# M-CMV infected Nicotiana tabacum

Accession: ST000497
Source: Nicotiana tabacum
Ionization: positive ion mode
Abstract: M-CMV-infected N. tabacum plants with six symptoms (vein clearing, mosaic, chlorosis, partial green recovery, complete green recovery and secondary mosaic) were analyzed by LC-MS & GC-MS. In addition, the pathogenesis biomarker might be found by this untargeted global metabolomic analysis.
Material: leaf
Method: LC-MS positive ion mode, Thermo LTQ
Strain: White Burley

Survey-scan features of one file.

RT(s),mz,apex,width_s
285,502.2,4.9e4,2
286,805.4,4.0e5,2
286,827.5,1.2e5,2
286,274.4,1.9e6,2
286,96.7,1.3e6,146
287,318.4,6.0e5,2
287,362.5,1.3e5,2
288,416.1,9.8e4,2
288,421.4,6.4e4,2
288,422.3,4.8e4,3
288,214.3,5.4e4,2
289,346.2,1.1e6,2
289,230.4,2.6e5,2
289,679.1,8.5e4,1
289,213.1,5.1e4,2
289,293.3,4.6e4,2
290,351.3,5.2e5,2
290,158.2,1.6e5,2
290,93.0,7.4e4,136
291,186.2,7.2e5,2
291,244.2,3.0e5,2
291,266.3,9.2e4,2
291,290.4,7.3e4,2
291,240.2,5.7e4,2
291,268.2,4.9e4,2
291,288.4,6.1e4,2
293,228.2,2.2e5,2
293,282.3,1.5e5,2
294,96.1,4.8e5,7
295,288.4,8.0e4,2
295,287.3,1.0e5,2
295,345.4,9.1e4,2
297,393.4,1.2e5,3
297,404.1,6.7e5,2
297,348.2,4.5e5,2
297,353.4,2.0e5,2
297,409.4,1.5e5,2
297,291.3,5.3e4,2
298,225.3,1.7e5,2
298,371.3,7.9e4,2
298,302.4,1.2e6,2
298,346.5,2.9e5,2
298,390.5,5.2e4,2
299,316.4,5.1e4,3
300,95.6,1.4e5,12
300,183.1,6.2e4,2
301,345.4,5.1e4,4
302,361.4,6.9e4,3
302,356.2,6.0e4,3
302,251.2,5.2e4,2
303,311.2,2.3e5,2
303,330.5,1.2e6,2
303,374.6,2.2e5,2
303,478.3,6.6e4,2
303,284.4,5.0e4,2
303,483.3,1.1e5,2
304,328.2,2.2e5,2
304,432.1,1.0e5,2
304,437.4,8.0e4,2
304,333.4,1.1e5,3
305,275.3,7.0e4,2
305,317.3,5.2e4,2
305,631.4,6.6e4,1
306,344.3,2.0e5,2
306,349.4,8.5e4,2
306,345.4,7.9e4,3
306,381.4,8.2e4,2
306,358.6,2.2e5,2
306,359.5,9.0e4,2
306,715.5,6.3e4,3
306,402.6,5.5e4,2
307,332.1,4.0e5,1
307,337.2,2.6e5,2
307,436.2,4.6e4,1
308,294.2,6.9e4,2
308,432.1,3.0e6,2
308,437.4,6.3e5,2
308,851.0,3.0e5,2
308,415.3,9.5e4,2
308,248.1,8.2e4,3
308,867.0,4.6e4,3
308,460.3,4.6e4,2
309,343.4,7.3e4,2
309,330.3,6.9e4,2
309,303.3,5.6e4,2
309,657.5,4.6e4,2
309,96.1,3.0e5,8
310,645.5,4.8e5,2
310,640.2,3.3e5,2
311,328.2,1.9e5,2
311,333.4,1.3e5,2
311,345.4,1.1e5,2
311,287.2,7.2e4,2
311,468.6,8.1e4,2
311,305.3,5.0e4,2
311,409.4,4.8e4,2
311,387.3,4.7e4,2
312,294.3,4.7e4,2
312,687.5,1.8e5,2
312,244.1,1.3e5,3
312,773.8,5.7e4,15
312,249.2,5.5e4,2
312,310.3,5.2e4,2
313,653.5,8.4e4,2
314,659.5,6.7e5,2
314,654.2,5.6e5,2
314,324.5,1.1e7,2
314,346.5,1.7e6,2
314,323.4,1.6e6,2
314,647.3,7.9e5,2
314,669.4,4.8e5,1
314,345.5,2.8e5,2
314,377.5,2.1e5,2
314,668.5,1.5e5,2
314,376.4,8.2e4,2
314,768.3,6.9e4,13
314,683.3,4.6e4,2
315,330.3,5.4e4,2
315,296.3,7.7e4,2
316,235.3,8.4e4,2
316,340.4,1.8e5,2
316,701.5,1.7e5,2
316,671.6,7.2e4,2
316,249.2,1.1e5,2
316,339.5,1.0e5,4
318,360.3,4.4e5,2
318,338.5,3.4e5,4
318,365.3,2.0e5,2
318,359.6,6.3e4,3
318,96.0,1.8e5,4
319,255.4,5.3e5,2
319,277.4,1.6e5,2
319,555.2,7.0e4,1
319,220.3,6.3e4,2
319,317.3,5.8e4,2
319,279.1,4.5e6,2
319,579.1,1.0e6,2
319,301.3,9.9e5,3
319,574.4,9.7e4,3
319,293.3,7.2e4,3
319,149.0,4.6e4,3
320,509.5,2.2e5,1
320,573.5,1.5e5,2
320,504.2,1.4e5,1
320,578.3,1.4e5,2
320,296.0,7.9e4,2
320,315.4,5.1e4,2
321,271.3,9.3e4,2
321,288.2,5.8e4,4
322,399.3,1.2e5,2
322,550.9,4.9e4,3
323,409.5,8.8e4,3
323,404.3,1.4e5,2
323,932.1,7.3e4,3
323,310.3,5.8e4,2
324,699.7,7.6e5,2
324,694.3,2.9e5,2
324,295.3,1.2e5,2
325,290.2,4.7e5,2
325,403.1,5.0e4,1
325,289.3,1.0e6,2
325,329.4,6.1e5,2
325,271.3,4.2e5,2
325,323.5,8.7e4,3
325,303.4,8.1e4,5
325,636.4,6.7e4,2
325,324.1,4.9e5,2
326,304.1,8.5e5,2
326,309.4,1.3e5,2
326,287.2,6.5e4,2
327,937.8,1.6e6,4
327,932.5,4.3e5,5
327,537.5,1.6e5,2
327,532.2,1.1e5,2
328,931.8,5.9e4,7
328,268.2,5.7e4,2
329,316.2,9.6e4,5
329,299.3,6.3e4,2
329,289.3,7.8e5,2
329,329.5,3.5e5,2
329,271.3,2.7e5,2
329,306.1,2.6e5,2
329,636.4,7.7e4,2
329,318.3,5.9e4,5
329,305.4,5.3e4,2
329,303.4,4.9e4,2
330,794.4,1.1e6,4
330,799.8,1.0e6,4
330,615.7,8.2e4,5
330,520.5,1.2e5,1
331,745.7,8.0e4,2
331,654.3,4.9e5,2
331,637.5,3.7e5,2
331,379.2,2.9e5,3
331,793.8,2.1e5,3
331,796.5,1.7e5,4
331,659.6,1.1e5,2
331,553.9,7.3e4,2
332,423.4,1.6e5,2
332,445.6,5.1e4,2
332,867.3,4.9e4,4
332,723.9,4.6e4,2
332,289.4,1.1e5,2
332,324.2,9.5e4,2
332,329.5,8.6e4,2
332,271.3,6.9e4,2
332,886.8,1.0e5,6
333,764.4,2.7e6,2
333,769.8,1.5e6,3
333,763.7,3.1e5,3
333,585.7,2.9e5,2
333,958.3,5.0e4,7
333,747.5,4.7e4,3
334,885.7,1.7e5,10
334,837.3,6.2e4,4
336,329.5,4.7e4,2
336,332.2,2.1e5,2
336,758.3,7.8e4,4
336,337.4,6.0e4,2
336,760.4,5.4e4,4
337,871.8,5.6e6,12
337,893.7,1.3e6,2
337,90.9,1.4e5,2
337,699.7,1.3e5,12
337,963.8,1.1e5,2
337,907.7,1.0e5,2
337,887.8,1.0e5,2
337,721.8,1.0e5,3
337,909.8,8.2e4,2
337,863.8,7.1e4,2
337,327.2,7.0e4,2
337,866.9,6.3e4,2
337,628.0,5.7e4,2
337,865.7,5.5e4,1
337,159.0,5.2e4,7
337,820.9,4.9e4,2
337,518.6,1.1e5,2
337,496.6,1.1e5,3
337,122.8,7.0e4,2
338,372.2,6.4e4,2
339,959.8,2.2e6,3
339,954.5,9.5e5,3
339,953.8,2.4e5,2
339,444.3,1.3e5,3
339,613.7,1.1e5,3
340,538.2,6.8e4,3
341,536.2,1.5e5,3
341,537.3,8.9e4,3
341,412.3,7.3e4,2
342,797.8,4.9e4,2
342,271.3,8.4e4,2
342,301.3,8.2e4,10
342,721.8,4.8e4,8
343,894.7,3.4e5,10
343,256.3,1.8e5,2
343,829.9,1.1e5,2
343,278.5,8.2e4,2
343,951.9,6.0e4,3
343,311.4,5.6e4,2
343,832.2,5.4e4,6
344,306.3,8.8e4,1
344,289.2,6.3e4,3
345,685.3,6.7e4,4
345,686.2,5.6e4,4
345,975.8,5.0e4,3
345,684.2,9.3e4,4
346,282.4,1.0e5,2
346,568.6,5.2e4,4
346,304.2,7.7e4,8
346,893.7,6.0e5,10
346,630.5,3.1e5,3
346,353.4,2.9e5,2
346,348.2,2.2e5,2
346,895.8,1.2e5,9
346,635.7,1.1e5,3
346,909.8,5.3e4,10
348,96.1,1.4e5,8
348,408.3,5.1e4,2
348,228.3,5.1e4,2
349,86.8,3.4e5,25
349,779.9,9.8e4,6
350,778.8,8.1e4,6
350,756.7,1.5e5,4
351,408.3,4.9e4,2
352,771.8,6.4e5,3
352,228.3,7.8e4,2
352,766.4,3.1e5,3
352,804.7,1.4e5,4
352,429.6,6.4e4,3
352,782.8,3.2e5,4
352,813.9,1.2e5,3
353,775.8,3.0e5,4
353,805.8,6.4e4,4
353,740.6,5.0e4,3
354,770.5,9.8e4,3
356,568.5,7.6e4,2
356,551.5,5.6e4,2
356,599.4,4.7e4,2
356,811.8,7.1e4,4
357,680.4,1.3e5,4
357,685.7,7.1e4,3
358,939.9,3.2e5,3
358,680.1,1.4e5,3
358,681.3,1.0e5,3
358,801.8,6.5e4,3
358,804.8,4.6e4,3
358,663.6,3.1e5,3
358,284.4,2.5e5,2
358,961.8,1.0e5,3
359,797.8,2.1e6,5
359,865.4,5.4e4,2
359,934.4,1.3e5,4
359,956.4,7.1e4,3
360,613.7,4.0e5,3
360,792.5,3.9e6,3
360,391.2,2.9e5,2
361,388.1,6.1e4,2
362,696.7,5.3e4,3
362,714.4,4.9e5,3
362,770.5,2.1e5,4
362,376.2,1.7e5,2
362,713.8,7.2e4,5
362,381.5,6.0e4,2
363,769.9,8.2e4,2
364,775.8,3.7e5,5
365,336.5,5.7e4,2
365,801.8,4.1e6,3
365,796.5,6.8e5,5
365,795.7,1.1e5,8
365,699.8,7.8e4,2
365,817.5,7.6e4,3
365,700.6,1.9e5,4
365,593.6,6.4e4,2
366,965.8,2.6e5,2
366,736.8,1.8e5,5
366,785.7,5.6e4,2
367,417.5,6.1e5,3
367,809.0,1.5e5,3
367,617.8,4.7e4,5
367,395.3,1.7e7,2
367,811.2,9.8e6,2
367,714.5,5.0e5,2
367,411.0,2.5e5,2
367,826.9,1.4e5,2
367,960.4,1.1e5,6
367,826.3,1.0e5,3
367,264.9,4.6e4,2
367,805.5,8.3e6,2
367,807.2,1.5e6,2
367,411.6,2.4e5,4
367,713.9,1.1e5,2
367,410.0,1.0e5,3
367,696.6,5.6e4,3
367,825.1,5.1e4,3
367,881.5,4.9e4,3
369,699.8,1.1e5,9
369,906.2,4.9e4,5
369,589.7,1.8e5,3
369,612.4,9.1e4,7
369,795.8,5.5e4,3
370,965.9,2.5e5,4
370,961.5,6.5e4,5
371,982.3,4.6e4,6
371,628.3,9.8e4,5
372,610.4,7.1e5,6
372,615.7,8.5e4,4
373,625.8,5.6e4,3
373,805.9,4.8e4,4
373,700.6,2.8e5,9
373,931.8,1.7e5,3
373,926.4,1.1e5,2
373,409.2,8.8e4,2
374,594.3,9.3e4,3
374,626.4,9.2e4,3
375,773.8,3.4e5,4
375,702.5,5.6e4,9
375,742.5,5.5e4,4
375,845.5,4.6e4,6
375,767.8,1.0e5,4
375,161.0,7.7e4,10
376,768.5,5.6e5,4
376,627.5,5.0e4,6
376,780.7,2.6e5,3
377,840.5,4.6e4,5
378,882.3,6.4e4,3
378,186.9,4.7e4,14
379,86.9,1.1e5,4
379,199.0,7.3e4,27
379,93.0,5.0e4,13
380,95.7,7.6e4,19
380,205.1,6.4e4,21
382,96.8,1.0e6,14
382,182.0,9.1e4,8
384,195.8,2.1e5,23
384,180.1,7.7e4,38
385,96.1,2.2e5,3
388,84.0,1.2e5,21
388,198.1,7.4e4,28
388,116.0,6.9e4,25
393,195.2,5.3e4,9
